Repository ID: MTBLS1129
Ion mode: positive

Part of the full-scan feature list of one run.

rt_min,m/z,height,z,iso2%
5.62,382.315,1.4e4,1,-
5.62,175.132,6.2e3,-,-
5.62,149.059,3.0e4,1,-
5.62,321.130,1.7e4,1,-
5.62,353.078,1.0e4,-,-
5.62,262.637,9.5e3,-,-
5.62,337.435,9.0e3,-,-
5.62,295.608,8.6e3,2,-
5.62,399.074,6.7e3,-,-
5.63,253.633,5.6e4,2,-
5.63,104.106,4.6e4,-,-
5.63,490.290,2.4e4,1,10
5.63,552.261,1.3e4,1,-
5.63,468.531,1.1e4,-,-
5.64,396.310,6.5e3,-,-
5.64,357.278,2.1e4,1,-
5.64,263.201,1.3e4,1,-
5.67,518.322,3.5e4,1,5
5.67,278.638,9.5e3,-,-
5.68,255.945,9.9e3,-,-
5.69,494.322,4.9e4,1,4
5.69,542.324,1.8e4,1,6
5.69,228.267,1.4e4,1,-
5.69,266.638,1.4e4,2,-
5.69,290.639,6.0e3,2,-
5.72,300.288,1.3e4,1,-
5.74,289.143,5.5e4,1,-
5.74,112.977,1.0e4,-,-
5.74,149.059,8.5e3,-,-
5.76,416.336,1.0e4,1,-
5.77,452.278,5.5e4,1,-
5.77,410.265,1.1e4,1,9
5.78,447.180,7.4e3,1,-
5.78,245.615,7.4e3,-,-
5.79,242.282,6.2e3,-,-
5.80,595.262,7.0e3,1,-
5.80,516.307,5.9e4,1,6
5.80,494.550,3.3e4,1,-
5.80,578.276,2.5e4,1,6
5.80,308.614,1.3e4,2,-
5.80,258.650,8.4e3,1,-
5.80,275.644,8.1e3,2,-
5.82,258.278,1.3e4,-,-
5.82,304.298,1.3e4,1,-
5.82,255.942,8.9e3,-,-
5.83,255.193,2.8e4,-,-
5.83,502.292,1.3e4,1,16
5.83,482.323,1.2e4,1,-
5.83,370.352,6.1e3,-,-
5.84,322.294,7.0e3,1,-
5.85,255.945,9.2e3,-,-
5.85,277.236,9.1e3,-,-
5.86,343.245,3.5e4,1,-
5.86,321.261,1.9e4,-,-
5.86,302.214,1.8e4,-,-
5.86,511.155,1.3e4,1,-
5.86,527.131,8.2e3,1,-
5.88,478.294,1.2e4,1,9
5.88,337.272,6.5e3,-,-
5.89,415.352,1.1e4,1,-
5.90,568.338,8.8e3,1,-
5.91,279.647,4.0e4,2,-
5.91,542.322,1.8e4,1,-
5.91,604.290,8.0e3,1,-
5.92,544.338,1.5e4,1,-
5.93,291.196,7.3e3,-,-
5.94,255.945,9.2e3,-,-
5.95,239.966,6.9e3,-,-
5.96,260.641,2.1e4,2,-
5.96,504.306,1.0e4,1,-
5.97,369.351,2.7e4,-,-
5.97,526.291,2.3e4,1,-
5.98,398.326,2.7e4,1,-
5.99,303.648,2.9e4,2,-
5.99,302.215,2.0e4,1,-
5.99,258.623,1.4e4,2,-
5.99,590.321,1.4e4,1,-
5.99,516.240,1.1e4,1,-
5.99,337.272,1.1e4,1,-
5.99,325.321,9.7e3,1,-
6.00,502.293,2.7e4,-,-
6.00,473.198,1.9e4,-,-
6.00,500.272,1.4e4,1,-
6.01,457.400,8.9e3,1,-
6.01,298.044,2.6e4,-,-
6.01,101.950,9.4e3,-,-
6.01,318.878,9.1e3,-,-
6.01,231.908,7.6e3,-,-
6.02,520.752,4.2e4,-,-
6.02,539.315,3.8e4,2,-
6.02,271.660,3.5e4,2,-
6.02,321.624,3.3e4,2,-
6.02,291.646,2.4e4,2,-
6.02,558.293,2.2e4,-,-
6.02,621.282,2.1e4,1,-
6.02,520.873,2.1e4,-,-
6.02,483.247,1.9e4,1,-
6.02,566.320,1.9e4,-,-
6.02,542.558,1.4e4,-,-
6.02,459.355,1.4e4,-,-
6.02,627.296,1.4e4,1,17
6.02,313.634,1.3e4,2,-
6.02,330.121,1.2e4,-,-
6.02,588.312,8.0e3,1,-
6.02,319.197,6.4e3,1,-
6.02,551.310,6.3e3,-,-
6.02,281.645,6.2e3,-,-
6.02,270.642,6.0e3,-,-
6.02,550.302,5.7e3,2,-
6.03,330.619,6.1e3,2,-
6.04,436.282,1.6e4,1,-
6.06,184.003,9.0e3,-,-
6.07,185.114,5.9e3,-,-
6.07,81.520,1.7e4,-,-
6.09,330.336,9.9e3,1,-
6.09,61.008,6.3e3,-,-
6.09,370.355,7.0e3,-,-
6.09,272.933,6.0e3,-,-
6.10,448.341,1.7e4,1,-
6.12,573.173,7.9e3,1,-
6.12,235.169,2.0e4,-,-
6.13,508.341,4.3e4,1,-
6.13,273.646,1.0e4,2,-
6.14,365.136,8.9e3,1,-
6.14,239.966,5.9e3,-,-
6.15,313.273,5.2e4,1,2
6.15,246.623,1.3e4,-,-
6.15,476.272,9.7e3,-,-
6.15,492.238,7.1e3,-,-
6.15,449.199,6.1e3,-,-
6.15,570.357,2.7e4,1,-
6.15,304.654,7.8e3,2,-
6.16,279.233,2.0e4,-,-
6.17,462.298,5.3e4,1,3
6.17,240.099,1.8e4,1,-
6.17,268.660,1.4e4,2,-
6.17,564.311,7.1e3,1,24
6.17,580.292,6.1e4,1,5
6.17,184.073,3.4e4,-,-
6.17,309.624,2.6e4,2,-
6.17,496.745,2.4e4,-,-
6.17,515.312,2.3e4,2,-
6.17,534.294,2.0e4,1,10
6.17,597.282,1.8e4,1,-
6.17,478.327,1.6e4,-,-
6.17,603.298,1.5e4,1,7
6.17,276.654,1.5e4,2,-
6.17,268.656,1.4e4,-,-
6.17,336.221,1.2e4,1,-
6.17,518.555,1.2e4,-,-
6.17,459.247,9.8e3,-,-
6.17,301.635,9.3e3,2,-
6.17,496.859,6.7e3,-,-
6.17,295.193,6.0e3,-,-
6.18,280.170,7.9e3,2,-
6.18,457.276,1.9e4,1,-
6.18,452.321,5.8e3,-,-
6.23,239.966,6.8e3,-,-
6.24,303.231,9.0e3,1,-
6.25,124.086,2.9e4,-,-
6.25,796.539,1.1e4,1,-
6.26,546.354,4.5e4,1,4
6.26,292.654,1.1e4,2,-
6.26,757.465,1.0e4,-,-
6.27,757.475,1.1e4,-,-
6.27,291.254,4.1e4,1,-
6.27,316.231,2.6e4,1,-
6.27,336.309,2.5e4,1,-
6.27,538.243,1.1e4,1,-
6.27,151.096,9.7e3,-,-
6.27,568.336,9.1e3,1,-
6.27,329.209,6.9e3,-,-
6.27,555.234,6.0e3,1,-
6.28,365.135,4.2e4,1,-
6.28,255.628,1.8e4,-,-
6.28,490.223,1.2e4,1,-
6.28,538.249,1.1e4,1,-
6.28,380.336,9.3e3,1,-
6.28,282.277,8.7e3,-,-
6.28,433.228,7.2e3,-,-
6.28,375.203,5.7e3,-,-
6.28,335.278,5.2e4,-,-
6.28,449.198,5.2e4,1,4
6.28,473.267,2.2e4,2,-
6.28,454.679,1.6e4,-,-
6.28,945.521,8.1e3,1,-
6.28,259.147,8.0e3,-,-
6.28,472.214,7.1e3,-,-
6.29,713.442,2.8e4,1,7
6.29,513.261,1.6e4,2,-
6.29,486.300,1.5e4,2,-
6.29,505.276,6.1e3,2,-
6.29,450.359,6.0e3,1,-
6.30,669.418,5.0e4,1,7
6.30,987.572,3.2e4,1,-
6.30,366.336,1.3e4,1,-
6.30,647.436,8.6e3,1,-
6.30,752.941,6.9e3,1,-
6.30,993.129,5.9e3,-,-
6.31,259.658,2.4e4,2,-
6.31,582.299,8.0e3,-,-
6.31,595.265,6.9e3,-,-
6.31,798.479,6.9e3,2,-
6.31,503.280,6.5e3,-,-
6.31,496.972,4.7e4,-,-
6.31,498.109,4.6e4,-,-
6.31,356.529,4.4e4,3,-
6.31,597.282,3.9e4,1,5
6.31,280.170,3.5e4,1,-
6.31,267.943,3.0e4,-,-
6.31,754.988,2.9e4,2,-
6.31,500.680,1.7e4,-,-
6.31,502.107,1.7e4,-,-
6.31,991.989,1.4e4,-,-
6.31,258.643,1.4e4,-,-
6.31,517.313,1.2e4,2,-
6.31,482.737,1.1e4,2,-
6.31,534.790,1.1e4,1,-
6.31,277.669,1.0e4,-,-
6.31,805.964,8.7e3,-,-
6.31,557.293,8.5e3,-,-
6.31,297.146,8.2e3,2,-
6.31,602.274,7.7e3,-,-
6.31,268.318,7.2e3,-,-
6.31,543.275,7.1e3,2,-
6.31,997.677,6.6e3,1,-
6.31,485.778,6.2e3,-,-
6.31,336.220,5.8e3,-,-
6.32,526.300,5.1e4,2,-
6.32,184.073,3.8e4,1,-
6.32,515.545,3.6e4,-,-
6.32,765.983,3.5e4,2,-
6.32,524.301,3.1e4,2,-
6.32,564.315,2.4e4,1,-
6.32,289.177,1.9e4,2,-
6.32,797.476,1.6e4,2,-
6.32,177.957,1.5e4,-,-
6.32,525.299,1.3e4,2,-
6.32,565.785,1.3e4,2,-
6.32,351.202,1.2e4,3,-
6.32,374.189,1.1e4,2,-
6.32,499.471,1.0e4,-,-
6.32,522.796,8.8e3,1,-
6.32,521.640,8.1e3,3,-
6.32,342.335,7.9e3,1,-
6.32,788.982,7.5e3,2,-
6.32,499.581,7.4e3,-,-
6.32,771.965,6.5e3,2,-
6.32,291.617,5.7e3,-,-
6.32,269.647,2.0e4,-,-
6.32,557.798,1.4e4,2,-
6.32,805.465,1.2e4,2,-
6.32,527.300,1.0e4,-,-
6.32,603.411,7.9e3,-,-
6.32,641.363,5.7e3,1,-
6.33,480.310,5.2e4,1,-
6.33,339.290,3.0e4,-,-
6.33,518.732,2.0e4,-,-
6.33,502.346,9.0e3,-,-
6.33,318.119,8.9e3,-,-
6.33,318.616,8.7e3,-,-
6.33,557.288,7.8e3,-,-
6.33,553.794,5.9e3,-,-
6.33,309.625,5.3e4,2,-
6.33,301.634,1.8e4,2,-
6.33,240.099,8.4e3,-,-
6.33,775.984,7.9e3,2,-
6.33,586.305,7.2e3,1,-
6.34,306.127,5.8e3,2,-
6.34,528.320,2.9e4,2,-
6.34,603.297,1.9e4,1,-
6.34,559.383,1.3e4,-,-
6.34,576.655,8.0e3,-,-
6.34,604.437,5.8e3,-,-
6.35,522.589,1.7e4,-,-
6.35,272.666,7.4e3,-,-
6.35,365.135,4.9e4,1,-
6.35,606.307,1.1e4,1,-
6.35,532.619,9.9e3,-,-
6.35,555.292,8.5e3,1,-
6.35,553.312,6.9e3,-,-
6.36,560.413,1.1e4,1,-
6.36,611.248,6.5e3,-,-
6.36,422.324,8.7e3,-,-
6.37,471.331,2.8e4,-,-
6.37,400.547,2.7e4,1,-
6.37,332.331,2.5e4,1,-
6.37,399.250,2.4e4,-,-
6.37,516.386,1.5e4,1,-
6.37,509.288,6.4e3,-,-
6.37,488.583,6.2e3,-,-
6.37,421.233,4.6e4,-,-
6.37,427.306,3.5e4,-,-
6.37,472.361,2.4e4,1,-
6.37,465.260,6.0e3,1,-
6.38,383.278,2.7e4,-,-
6.38,428.334,2.2e4,1,-
6.38,271.154,9.6e3,-,-
6.38,384.306,9.2e3,-,-
6.38,184.001,7.1e3,-,-
6.39,214.918,2.6e4,-,-
6.39,317.208,1.5e4,1,-
6.39,143.996,1.1e4,-,-
6.39,473.264,8.3e3,1,-
6.39,337.272,8.0e3,1,-
6.39,255.945,6.9e3,-,-
6.40,142.976,1.9e4,-,-
6.40,110.008,9.9e3,-,-
6.40,84.959,2.0e4,-,-
6.41,167.011,8.2e3,-,-
6.43,316.230,3.3e4,-,-
6.44,284.330,1.4e4,-,-
6.44,518.258,5.5e4,-,-
6.44,260.133,2.0e4,-,-
6.44,459.245,1.0e4,-,-
6.44,278.604,6.3e3,-,-
6.45,480.530,6.1e4,1,-
6.45,480.705,1.5e4,-,-
6.45,498.230,9.2e3,-,-
6.45,308.295,7.2e3,-,-
6.45,520.308,4.3e4,2,-
6.45,629.315,2.0e4,1,-
6.46,372.348,2.0e4,1,-
6.46,322.631,1.8e4,2,-
6.46,544.757,7.6e3,-,-
6.46,314.642,6.6e3,2,-
6.46,422.301,6.5e3,-,-
6.46,606.307,6.1e4,1,5
6.46,544.576,5.6e4,1,-
6.46,485.265,5.0e4,1,-
6.46,478.278,3.8e4,2,-
6.46,239.636,1.6e4,-,-
6.46,623.297,1.3e4,1,-
6.46,528.363,9.0e3,1,-
6.46,435.224,8.7e3,-,-
6.46,590.330,7.0e3,1,26
6.47,426.566,1.6e4,-,-
6.47,955.546,1.6e4,1,-
6.47,289.654,1.5e4,-,-
6.47,518.779,9.0e3,-,-
6.47,533.842,6.6e3,-,-
6.47,272.666,3.8e4,2,-
6.47,184.072,1.3e4,-,-
6.47,625.452,1.1e4,-,-
6.47,508.285,1.0e4,2,-
6.47,524.157,9.5e3,-,-
6.47,507.285,6.9e3,-,-
6.47,282.652,6.8e3,-,-
6.47,533.837,6.6e3,-,-
6.48,439.796,3.7e4,-,-
6.48,997.590,3.7e4,1,15
6.48,420.288,2.9e4,1,-
6.48,284.295,2.7e4,1,-
6.48,417.236,2.4e4,1,-
6.48,491.313,2.4e4,2,-
6.48,717.948,2.3e4,2,-
6.48,875.584,1.8e4,1,17
6.48,736.917,1.3e4,2,-
6.48,494.219,1.1e4,1,41
6.48,510.288,1.0e4,2,-
6.48,247.630,9.0e3,-,-
6.48,449.784,8.7e3,-,-
6.48,477.781,7.9e3,-,-
6.48,897.555,7.6e3,1,28
6.48,870.488,7.5e3,1,-
6.48,694.890,7.3e3,2,-
6.48,395.254,6.9e3,-,-
6.48,770.962,6.2e3,2,-
6.48,728.931,6.2e3,2,-
6.48,913.532,4.7e4,1,13
6.48,456.219,3.1e4,-,-
6.48,474.229,2.0e4,-,-
6.48,364.259,1.7e4,1,-
6.48,476.747,1.1e4,-,-
6.48,230.638,1.1e4,2,-
6.48,518.773,9.8e3,-,-
6.48,521.328,8.9e3,2,-
6.48,460.500,7.8e3,-,-
6.48,482.583,7.1e3,-,-
6.48,468.255,6.4e3,2,-
6.49,260.658,3.0e4,-,-
6.49,520.317,1.7e4,-,-
6.49,479.300,1.2e4,2,-
6.49,539.241,9.8e3,1,-
6.49,251.149,9.6e3,-,-
6.49,506.276,1.1e4,-,-
6.49,451.213,8.5e3,-,-
6.50,480.566,3.4e4,-,-
6.50,257.601,1.0e4,-,-
6.50,259.648,5.6e4,2,-
6.51,279.094,4.1e4,-,-
6.51,231.908,7.9e3,-,-
6.51,151.034,6.3e3,-,-
6.52,548.371,1.0e4,1,-
6.52,564.300,8.3e3,1,-
6.52,725.556,5.9e3,1,-
6.52,572.372,3.4e4,-,-
6.52,594.352,1.3e4,1,-
6.52,305.663,6.9e3,-,-
6.53,300.991,8.4e3,1,13
